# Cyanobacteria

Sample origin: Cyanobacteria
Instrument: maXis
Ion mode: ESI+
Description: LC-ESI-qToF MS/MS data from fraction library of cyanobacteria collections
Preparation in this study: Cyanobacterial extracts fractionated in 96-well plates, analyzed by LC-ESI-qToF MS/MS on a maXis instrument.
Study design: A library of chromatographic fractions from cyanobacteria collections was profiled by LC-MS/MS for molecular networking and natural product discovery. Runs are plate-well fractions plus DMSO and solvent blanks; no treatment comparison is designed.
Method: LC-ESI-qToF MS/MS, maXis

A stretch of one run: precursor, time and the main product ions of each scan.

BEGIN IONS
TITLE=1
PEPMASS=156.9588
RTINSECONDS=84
97.995 38
98.993 11
106.964 10
106.998 55
107.997 19
112.093 11
112.961 11
113.977 11
115.966 16
116.006 100
116.980 12
117.004 16
125.008 25
137.002 27
139.006 10
146.006 58
147.005 18
152.954 10
END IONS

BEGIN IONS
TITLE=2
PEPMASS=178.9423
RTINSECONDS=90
101.004 100
102.002 9
107.014 7
109.991 9
110.009 9
116.003 7
119.000 7
123.953 7
125.006 8
126.050 7
134.962 8
137.886 8
137.997 8
140.008 9
140.958 7
147.006 11
152.008 10
162.972 15
END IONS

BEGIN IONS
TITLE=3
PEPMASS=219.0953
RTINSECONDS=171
122.058 11
126.025 11
130.063 10
132.080 9
134.951 13
142.046 9
143.030 11
145.101 16
154.046 8
161.092 12
175.035 11
175.087 11
177.028 9
178.948 13
199.095 10
200.927 11
217.105 17
219.099 100
END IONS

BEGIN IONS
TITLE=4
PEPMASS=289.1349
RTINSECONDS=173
124.961 11
153.052 11
161.097 14
186.130 9
189.072 10
191.099 11
193.050 9
209.113 100
210.116 29
211.096 9
211.118 13
228.115 10
231.036 14
241.062 10
246.099 10
272.996 10
273.064 9
287.122 10
END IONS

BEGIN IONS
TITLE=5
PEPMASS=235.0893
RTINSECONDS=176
105.069 12
111.045 16
125.055 10
126.047 10
128.055 15
143.072 17
144.078 10
152.052 12
157.050 22
164.037 12
165.054 19
171.066 100
172.067 14
179.137 10
193.122 10
198.097 12
205.159 11
219.102 17
END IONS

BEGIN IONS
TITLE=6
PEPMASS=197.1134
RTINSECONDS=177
98.952 5
105.069 11
107.086 9
115.057 8
133.102 38
134.103 7
135.117 22
137.097 6
151.110 6
158.049 5
161.096 30
167.055 5
174.976 6
179.106 100
180.110 22
188.066 5
195.102 5
197.117 81
END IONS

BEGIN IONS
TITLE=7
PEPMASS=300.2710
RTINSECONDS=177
136.029 46
140.146 82
159.099 50
183.032 44
201.834 47
211.056 64
219.100 100
220.103 100
222.104 66
223.092 69
224.098 69
237.171 48
239.104 76
239.245 44
240.984 48
257.254 44
263.727 79
298.230 68
END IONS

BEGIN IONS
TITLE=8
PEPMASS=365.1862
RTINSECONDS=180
117.065 22
121.070 24
143.085 25
161.099 22
167.070 49
179.107 34
191.103 26
245.119 27
259.141 21
279.159 21
280.083 24
289.142 28
319.159 21
324.156 22
329.171 24
345.169 28
347.181 57
363.177 100
END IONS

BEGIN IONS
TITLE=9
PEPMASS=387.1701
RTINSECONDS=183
123.046 45
137.104 51
160.042 45
201.095 64
203.141 43
207.136 42
209.155 42
233.093 44
263.094 61
284.175 56
310.103 45
325.131 60
341.138 42
369.162 80
371.180 100
373.206 42
385.158 84
385.195 67
END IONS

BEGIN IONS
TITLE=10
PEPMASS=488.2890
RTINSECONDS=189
121.096 50
131.091 49
147.011 52
155.001 50
176.084 52
193.011 49
202.134 86
211.027 50
257.079 51
259.128 49
350.705 55
362.093 54
371.206 52
405.177 52
407.155 53
413.262 66
452.277 64
470.284 100
END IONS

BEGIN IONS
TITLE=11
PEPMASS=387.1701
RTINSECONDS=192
131.084 36
161.041 29
179.066 40
187.109 33
211.207 30
212.131 31
231.115 34
273.161 30
283.133 33
297.033 31
297.088 31
303.127 58
305.134 40
328.135 31
343.151 41
385.109 42
385.164 100
385.211 37
END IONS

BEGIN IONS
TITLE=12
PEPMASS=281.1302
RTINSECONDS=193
83.051 52
107.049 51
134.070 60
147.079 84
147.113 85
152.047 52
162.979 54
166.078 52
168.064 51
171.110 50
183.091 50
195.069 51
201.091 51
232.073 61
245.157 59
279.128 79
279.165 78
279.190 100
END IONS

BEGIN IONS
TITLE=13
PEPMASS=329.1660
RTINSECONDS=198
119.083 14
167.071 13
199.147 15
201.125 14
219.105 16
230.132 12
251.152 18
255.137 20
269.113 40
269.154 14
270.114 17
271.128 26
293.175 15
295.170 12
310.152 14
312.178 15
313.177 35
327.157 100
END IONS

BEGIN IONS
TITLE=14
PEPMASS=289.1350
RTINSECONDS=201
109.065 44
111.080 59
119.086 48
129.067 38
131.084 40
147.115 58
151.074 52
153.089 52
157.104 39
159.077 40
187.107 52
189.126 38
207.135 52
209.114 64
233.155 100
255.176 61
273.183 93
287.160 48
END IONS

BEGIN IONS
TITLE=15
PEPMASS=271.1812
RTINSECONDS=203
95.088 44
109.063 100
141.033 44
147.081 52
151.005 48
163.103 44
168.067 49
171.078 43
181.094 46
195.132 47
211.148 43
216.114 43
223.156 45
229.162 49
238.109 49
243.041 45
252.200 53
255.175 90
END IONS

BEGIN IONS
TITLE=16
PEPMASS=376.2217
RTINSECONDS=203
98.101 11
99.010 11
133.099 11
152.995 17
161.061 13
194.116 11
197.102 12
210.106 18
230.106 13
276.189 13
298.155 11
309.125 13
326.193 14
355.195 12
358.218 100
359.221 28
374.208 18
376.225 24
END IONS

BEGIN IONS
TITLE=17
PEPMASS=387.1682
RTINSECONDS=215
163.074 21
191.067 45
195.069 30
203.072 22
222.101 32
229.085 26
233.077 24
247.131 29
260.075 23
270.146 24
284.135 24
301.103 100
302.113 23
341.133 72
343.150 34
369.166 21
371.180 36
385.180 23
END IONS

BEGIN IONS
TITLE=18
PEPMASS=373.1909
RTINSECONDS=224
129.066 8
137.061 7
189.090 9
191.065 16
229.119 7
230.125 11
231.097 12
232.106 9
267.135 8
268.147 8
269.149 9
286.161 8
296.194 8
327.153 30
328.160 10
355.189 25
371.184 100
373.196 94
END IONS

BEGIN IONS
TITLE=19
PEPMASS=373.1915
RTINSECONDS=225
145.109 10
157.068 10
187.072 14
187.142 10
191.066 14
231.099 10
246.119 25
267.133 10
268.142 10
269.146 12
286.144 11
287.127 29
295.187 23
327.156 43
329.160 16
330.917 10
355.185 32
371.183 100
END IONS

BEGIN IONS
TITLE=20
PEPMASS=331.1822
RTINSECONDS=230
109.067 24
117.071 30
129.071 29
145.100 39
147.117 29
149.054 28
159.079 25
163.111 25
185.095 32
185.132 28
285.181 26
287.156 27
295.166 36
296.166 31
313.175 67
315.166 34
315.194 40
329.172 100
END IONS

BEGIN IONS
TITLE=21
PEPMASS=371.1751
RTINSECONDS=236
137.102 24
139.040 25
147.076 30
152.039 32
176.097 24
219.101 37
267.137 100
268.139 35
269.140 33
287.126 28
295.168 32
301.148 27
325.142 37
326.142 40
337.181 27
351.106 25
355.137 28
369.160 85
END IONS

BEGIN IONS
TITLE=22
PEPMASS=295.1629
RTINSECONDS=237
107.090 19
110.102 19
133.061 29
144.044 100
145.050 27
149.140 18
155.108 26
178.063 22
189.112 19
237.895 19
244.087 22
257.184 27
258.200 24
271.889 21
275.204 60
278.216 27
293.113 29
293.206 28
END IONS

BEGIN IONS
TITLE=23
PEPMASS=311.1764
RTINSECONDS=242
120.099 13
130.077 18
135.119 13
137.021 29
145.099 14
161.099 15
177.124 15
217.196 14
221.151 100
222.154 16
235.127 21
263.162 32
273.184 20
275.197 17
279.155 20
291.193 34
293.205 22
309.132 19
END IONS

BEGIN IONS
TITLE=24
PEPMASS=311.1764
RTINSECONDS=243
121.105 16
137.023 37
143.140 17
198.060 16
205.122 18
221.153 100
222.154 16
239.159 15
261.147 17
263.162 23
264.165 16
275.201 27
277.168 16
292.204 19
293.169 19
309.128 18
309.200 21
309.251 15
END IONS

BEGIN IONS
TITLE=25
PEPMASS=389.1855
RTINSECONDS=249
137.022 10
151.038 28
153.055 13
187.073 11
191.069 13
199.072 11
221.148 15
231.098 15
263.088 12
285.150 18
303.121 29
304.124 15
311.184 100
312.186 16
329.166 14
343.150 15
355.185 13
389.190 28
END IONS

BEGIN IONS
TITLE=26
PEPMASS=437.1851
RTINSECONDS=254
123.073 62
143.154 58
162.103 62
165.102 54
211.132 53
240.184 60
251.092 55
279.184 54
316.040 69
321.137 58
358.209 87
365.160 57
373.164 62
379.105 58
395.172 55
435.178 55
435.237 100
435.282 70
END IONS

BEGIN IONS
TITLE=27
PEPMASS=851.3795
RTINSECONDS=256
173.120 8
252.068 6
330.099 6
357.217 6
417.148 7
435.263 5
436.198 6
437.195 100
438.198 40
439.203 10
453.168 6
459.237 7
519.235 5
527.175 5
578.528 9
592.950 5
645.158 7
829.456 6
END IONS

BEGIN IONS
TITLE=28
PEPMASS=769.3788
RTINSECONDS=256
161.091 5
218.056 5
243.124 5
265.070 5
277.179 6
341.217 5
346.147 4
355.186 18
399.202 4
437.194 100
437.335 5
438.200 25
439.196 5
461.129 5
478.218 4
496.274 5
686.961 5
688.010 5
END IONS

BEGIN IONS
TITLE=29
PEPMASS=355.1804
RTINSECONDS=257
109.070 68
121.062 100
145.099 54
155.088 54
209.132 58
211.126 62
225.107 62
276.103 55
277.188 68
294.190 57
295.171 72
297.147 56
312.171 69
315.168 88
320.080 55
328.943 57
353.170 90
353.652 60
END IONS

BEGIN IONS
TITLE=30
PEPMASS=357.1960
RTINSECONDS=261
115.041 26
133.105 30
153.151 28
171.097 25
171.120 40
185.132 36
196.096 28
205.122 36
235.115 27
261.144 25
277.176 28
291.101 27
297.196 26
316.663 25
323.208 44
339.195 53
341.213 33
355.186 100
END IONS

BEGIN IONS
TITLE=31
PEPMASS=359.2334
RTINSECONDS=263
199.110 5
339.189 6
357.202 100
END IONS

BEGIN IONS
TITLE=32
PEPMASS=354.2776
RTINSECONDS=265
98.097 30
103.076 90
119.046 28
137.095 30
145.126 29
155.110 30
163.138 30
175.134 100
175.188 27
187.080 30
187.148 35
188.115 32
189.097 30
206.241 40
247.143 30
320.251 34
323.021 27
335.185 38
END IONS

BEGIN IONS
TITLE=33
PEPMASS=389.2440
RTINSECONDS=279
152.039 6
163.116 4
175.072 6
177.064 4
191.103 4
229.152 5
285.144 4
291.119 5
303.120 19
311.167 4
330.160 4
343.152 26
344.150 4
354.165 4
371.177 4
387.139 4
387.218 4
389.250 100
END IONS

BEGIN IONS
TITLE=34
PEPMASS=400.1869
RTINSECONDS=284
99.041 7
147.086 6
181.119 9
199.082 8
210.141 7
219.174 7
269.123 7
272.132 7
277.179 6
306.183 8
317.230 7
323.158 7
325.185 6
336.196 100
337.202 19
344.116 6
381.188 8
397.193 7
END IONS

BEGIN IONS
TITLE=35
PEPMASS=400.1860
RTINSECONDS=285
110.983 4
163.073 4
179.097 4
188.123 5
209.005 4
225.164 5
240.153 4
243.101 5
262.945 4
306.185 7
322.176 16
336.197 100
337.202 22
338.193 5
353.068 4
359.005 5
381.252 5
398.203 4
END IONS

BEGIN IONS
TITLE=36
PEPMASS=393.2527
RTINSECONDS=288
135.079 71
150.064 66
155.001 71
157.105 76
161.056 69
183.115 64
213.082 70
242.122 68
242.216 100
287.156 65
299.202 86
303.148 76
309.217 73
315.192 76
323.977 68
390.265 82
391.206 89
391.242 95
END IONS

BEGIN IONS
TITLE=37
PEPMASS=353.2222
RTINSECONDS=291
101.066 30
110.033 26
119.088 37
151.075 28
159.012 29
165.128 44
181.141 26
189.135 27
219.170 40
231.136 28
265.077 39
295.191 31
317.227 44
319.234 41
335.323 30
351.155 31
351.215 48
351.247 100
END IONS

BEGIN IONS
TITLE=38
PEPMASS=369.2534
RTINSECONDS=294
113.020 15
203.150 8
211.121 11
225.151 9
253.179 12
254.185 18
269.171 14
279.090 10
283.187 16
284.205 9
293.200 8
295.189 100
296.189 23
331.153 9
339.122 11
350.317 10
351.246 18
352.254 10
END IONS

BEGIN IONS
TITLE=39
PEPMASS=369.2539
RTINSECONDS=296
113.021 5
183.103 5
219.121 5
226.158 5
254.184 8
261.215 5
269.144 5
271.188 5
283.189 5
291.190 5
295.187 100
296.190 9
314.006 5
335.181 5
339.114 8
347.169 5
350.266 7
351.249 8
END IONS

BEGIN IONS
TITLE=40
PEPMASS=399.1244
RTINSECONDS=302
278.083 9
279.088 11
280.100 9
295.114 8
306.076 9
308.094 14
311.087 7
323.117 17
326.106 10
338.108 8
339.110 15
340.119 16
353.199 7
354.203 10
355.145 14
366.099 10
367.107 100
368.110 28
END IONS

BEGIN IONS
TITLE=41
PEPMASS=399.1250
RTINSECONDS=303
278.083 7
279.093 11
280.097 15
295.123 5
296.125 9
307.083 13
308.093 14
309.096 7
323.119 12
324.120 5
335.080 5
339.110 17
340.119 28
341.124 8
355.144 14
366.101 18
367.108 100
368.111 20
END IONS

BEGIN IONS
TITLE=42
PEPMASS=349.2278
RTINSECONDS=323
109.100 68
121.103 78
133.102 67
139.077 72
147.112 64
153.129 69
169.015 74
191.133 71
199.034 85
244.108 68
251.158 81
259.036 68
263.055 73
265.171 71
301.216 92
322.670 73
329.149 81
347.216 100
END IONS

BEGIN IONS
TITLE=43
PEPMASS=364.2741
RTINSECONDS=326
192.099 62
217.164 25
237.072 92
240.181 26
267.112 27
294.237 41
300.063 30
305.149 27
316.221 100
317.242 37
318.247 35
318.273 33
341.106 25
346.246 33
348.249 87
353.670 26
362.238 66
362.275 26
END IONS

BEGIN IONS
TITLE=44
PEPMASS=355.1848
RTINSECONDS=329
149.057 10
261.179 11
268.137 5
277.168 4
279.194 4
325.181 100
326.181 22
327.181 9
END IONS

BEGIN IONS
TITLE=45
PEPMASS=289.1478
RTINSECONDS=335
107.086 49
123.124 48
129.064 51
141.071 42
161.068 55
181.087 42
192.887 49
211.160 52
229.072 44
233.092 62
233.148 47
234.109 55
270.113 44
273.187 51
273.221 44
274.191 71
285.131 52
287.164 100
END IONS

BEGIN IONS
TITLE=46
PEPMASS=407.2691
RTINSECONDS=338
186.082 34
195.105 38
209.034 33
237.020 37
245.125 35
269.149 35
287.163 33
311.103 32
315.186 38
319.208 33
331.170 39
333.204 100
348.186 41
349.184 34
365.142 43
388.235 36
391.253 37
405.267 35
END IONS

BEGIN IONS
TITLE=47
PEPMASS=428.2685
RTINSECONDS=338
109.068 21
122.070 19
159.091 25
248.089 23
252.219 20
255.101 19
259.119 23
315.190 22
316.202 23
326.175 100
327.174 49
331.162 22
333.210 27
349.169 36
350.165 32
387.157 23
410.263 52
413.181 31
END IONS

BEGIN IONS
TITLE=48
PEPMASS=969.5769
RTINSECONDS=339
211.062 16
229.076 14
247.093 15
269.101 19
291.127 25
309.139 31
331.156 69
332.159 17
349.167 100
350.171 23
365.163 14
367.179 50
368.182 13
463.238 14
543.294 13
623.356 12
641.368 15
665.391 14
END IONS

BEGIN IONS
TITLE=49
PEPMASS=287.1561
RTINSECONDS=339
113.062 44
161.046 43
173.128 43
208.103 53
213.128 44
233.089 100
242.097 68
244.083 43
244.936 47
247.087 44
247.127 51
248.205 51
253.228 45
264.157 51
266.153 55
269.112 44
285.115 45
285.178 45
END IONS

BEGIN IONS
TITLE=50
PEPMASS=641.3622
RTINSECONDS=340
133.062 4
195.097 4
206.125 9
207.098 21
223.134 3
247.129 7
248.130 4
287.161 12
288.163 3
315.193 15
331.159 4
333.203 100
334.206 14
END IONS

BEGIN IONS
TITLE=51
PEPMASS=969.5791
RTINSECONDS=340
241.074 15
251.091 12
269.105 25
287.117 15
291.129 23
309.137 14
331.157 40
332.158 12
349.168 100
350.172 22
353.163 10
365.158 10
367.180 34
543.304 11
623.362 11
641.372 15
642.372 11
659.385 12
END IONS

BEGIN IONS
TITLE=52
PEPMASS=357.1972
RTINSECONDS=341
149.055 8
177.086 6
189.090 5
190.096 6
229.083 8
229.119 67
230.125 5
261.181 8
269.151 6
270.159 100
271.163 22
287.163 7
311.163 32
312.162 9
325.178 11
337.179 7
355.190 64
357.202 48
END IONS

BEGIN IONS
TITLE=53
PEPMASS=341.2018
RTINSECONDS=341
91.051 18
147.117 26
170.148 24
177.021 19
181.116 19
229.070 20
268.132 22
279.187 21
281.193 20
283.105 20
283.162 23
296.255 19
301.215 24
323.200 43
327.666 19
331.174 20
339.194 100
339.282 30
END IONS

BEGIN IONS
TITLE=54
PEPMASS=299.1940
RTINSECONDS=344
117.070 51
129.070 56
131.085 66
133.102 50
143.087 53
145.101 51
159.118 78
161.133 53
171.118 48
191.107 49
199.148 46
207.138 46
221.155 48
227.143 41
239.174 46
259.171 68
281.192 57
283.204 100
END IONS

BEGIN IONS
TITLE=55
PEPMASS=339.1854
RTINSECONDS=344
105.036 33
109.103 29
137.125 31
185.216 35
199.153 39
201.127 29
235.154 28
241.048 28
241.153 30
251.091 49
251.208 30
275.202 46
290.890 32
323.193 60
324.184 29
337.104 44
337.175 100
337.229 36
END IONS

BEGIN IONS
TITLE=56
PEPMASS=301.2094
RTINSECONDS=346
117.069 33
129.067 34
131.084 23
143.086 28
145.101 57
157.103 28
159.119 30
161.128 21
169.104 25
171.119 31
185.131 24
187.148 34
197.137 23
221.155 21
241.189 30
255.174 26
283.206 35
299.201 100
END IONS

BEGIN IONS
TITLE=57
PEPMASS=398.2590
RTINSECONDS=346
100.076 63
108.114 61
112.992 59
151.074 66
157.986 62
197.022 58
219.212 64
225.151 59
225.175 58
227.031 62
248.042 62
286.174 70
288.140 62
331.187 62
337.148 58
339.102 63
365.258 100
366.252 74
END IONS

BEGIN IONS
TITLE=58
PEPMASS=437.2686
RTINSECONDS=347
121.069 65
149.060 75
162.976 78
183.080 100
189.124 65
199.145 73
200.045 89
223.138 65
283.065 73
290.202 87
301.088 78
324.145 76
340.177 67
350.902 67
363.202 67
387.145 67
405.682 75
435.250 83
END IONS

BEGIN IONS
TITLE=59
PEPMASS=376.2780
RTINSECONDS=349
121.065 32
134.938 5
138.092 9
144.036 5
157.102 5
163.113 5
168.082 6
185.078 6
188.121 5
207.030 5
220.063 11
247.118 5
304.117 7
330.163 5
343.061 5
344.258 100
345.261 34
360.258 5
END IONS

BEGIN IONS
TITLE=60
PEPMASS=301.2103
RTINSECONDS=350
95.081 30
129.071 35
131.085 39
159.117 61
169.101 27
171.116 27
174.139 27
185.136 32
187.110 30
187.152 44
199.115 40
201.165 34
205.129 29
241.199 40
255.179 29
265.194 51
283.205 49
299.198 100
END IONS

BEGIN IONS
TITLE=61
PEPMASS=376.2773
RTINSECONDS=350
103.056 8
121.063 17
133.106 7
138.998 7
143.085 7
145.116 8
164.073 7
169.012 8
216.137 12
217.169 8
219.059 10
220.127 9
252.118 9
259.111 7
344.258 100
345.260 12
374.237 10
376.279 9
END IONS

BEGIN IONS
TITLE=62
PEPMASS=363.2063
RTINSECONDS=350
115.075 11
132.080 15
145.099 12
149.092 14
191.108 12
193.111 12
194.086 13
245.160 13
247.087 12
277.106 12
286.683 12
308.212 13
316.125 13
317.124 13
322.084 12
345.180 12
356.848 12
361.236 100
END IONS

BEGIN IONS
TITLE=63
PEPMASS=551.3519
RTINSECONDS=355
251.132 2
263.131 37
264.134 8
265.140 2
269.145 3
275.196 2
281.141 32
282.144 6
295.157 43
296.161 13
299.152 12
300.154 2
313.168 57
314.171 9
331.178 12
332.179 2
519.332 3
551.360 100
END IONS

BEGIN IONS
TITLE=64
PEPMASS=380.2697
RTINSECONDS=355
175.150 8
179.150 8
196.103 8
206.114 20
207.116 17
268.232 13
275.164 10
279.193 100
279.242 9
280.193 40
281.198 11
295.162 9
313.168 34
330.244 26
331.242 10
359.170 10
362.265 68
363.266 9
END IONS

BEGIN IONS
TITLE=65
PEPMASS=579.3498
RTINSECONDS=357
224.113 9
232.131 10
301.175 90
302.178 26
320.256 100
321.132 17
321.180 12
321.258 41
322.126 11
323.218 12
324.221 11
327.146 11
351.167 9
357.212 9
454.268 10
547.324 11
558.376 10
579.358 71
END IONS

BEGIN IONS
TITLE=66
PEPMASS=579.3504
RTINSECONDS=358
107.085 9
189.167 5
237.130 6
242.284 7
301.173 47
301.246 5
302.175 8
309.198 6
320.152 6
320.255 100
321.132 9
321.178 7
321.259 30
322.138 6
322.264 8
323.217 14
558.399 5
579.356 43
END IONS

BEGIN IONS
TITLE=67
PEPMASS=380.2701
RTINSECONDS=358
97.000 4
142.087 4
176.147 3
183.096 3
206.113 38
226.156 3
235.162 4
251.170 5
279.191 26
280.195 10
308.264 6
330.238 24
331.240 9
332.254 11
348.253 8
362.265 44
363.263 10
380.275 100
END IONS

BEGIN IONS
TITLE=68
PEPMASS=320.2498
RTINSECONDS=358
108.055 24
147.117 48
149.094 33
163.111 28
175.053 25
179.110 24
181.122 26
190.165 26
213.751 26
228.156 31
232.167 25
241.122 28
279.191 100
301.202 42
306.182 33
315.215 27
318.155 30
318.281 39
END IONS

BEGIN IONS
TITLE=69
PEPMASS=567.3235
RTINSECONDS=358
178.977 12
233.096 17
277.094 10
278.095 13
279.103 58
279.191 10
280.106 19
297.113 48
309.199 10
311.130 18
313.136 11
315.185 9
329.138 29
342.145 10
535.305 44
536.307 10
565.341 17
567.332 100
END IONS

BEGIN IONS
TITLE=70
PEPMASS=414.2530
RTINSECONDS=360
127.057 11
159.092 18
160.123 13
203.091 12
212.105 13
219.096 15
240.098 88
273.142 12
275.165 20
279.195 11
282.158 11
312.163 12
364.223 41
365.226 14
366.237 11
383.227 11
396.248 100
397.253 42
END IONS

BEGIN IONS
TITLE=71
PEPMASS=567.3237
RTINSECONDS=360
233.097 13
277.109 13
279.102 100
280.105 15
295.113 15
297.114 75
298.116 19
308.201 26
311.128 19
313.133 20
329.142 44
330.135 14
342.145 16
360.159 16
534.298 14
535.305 44
536.308 19
537.309 16
END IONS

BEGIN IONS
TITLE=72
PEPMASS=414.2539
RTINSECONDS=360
149.102 11
185.080 13
219.101 13
233.139 9
239.910 9
240.099 100
241.106 28
282.143 12
328.193 11
331.153 11
364.223 66
365.224 13
366.244 24
367.247 13
382.238 14
396.250 93
397.255 19
398.266 9
END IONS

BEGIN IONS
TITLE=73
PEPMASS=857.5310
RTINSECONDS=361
295.158 9
296.155 4
301.175 100
302.177 27
303.181 4
313.170 12
349.170 3
367.184 4
465.254 3
507.297 4
551.365 10
579.358 9
580.371 5
587.359 9
599.455 3
605.371 4
END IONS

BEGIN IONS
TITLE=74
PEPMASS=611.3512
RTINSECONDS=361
191.068 10
213.125 8
231.099 24
232.102 3
279.194 82
280.197 10
301.175 8
339.192 19
340.198 5
355.159 7
357.204 100
358.208 10
359.214 3
373.166 4
611.356 5
END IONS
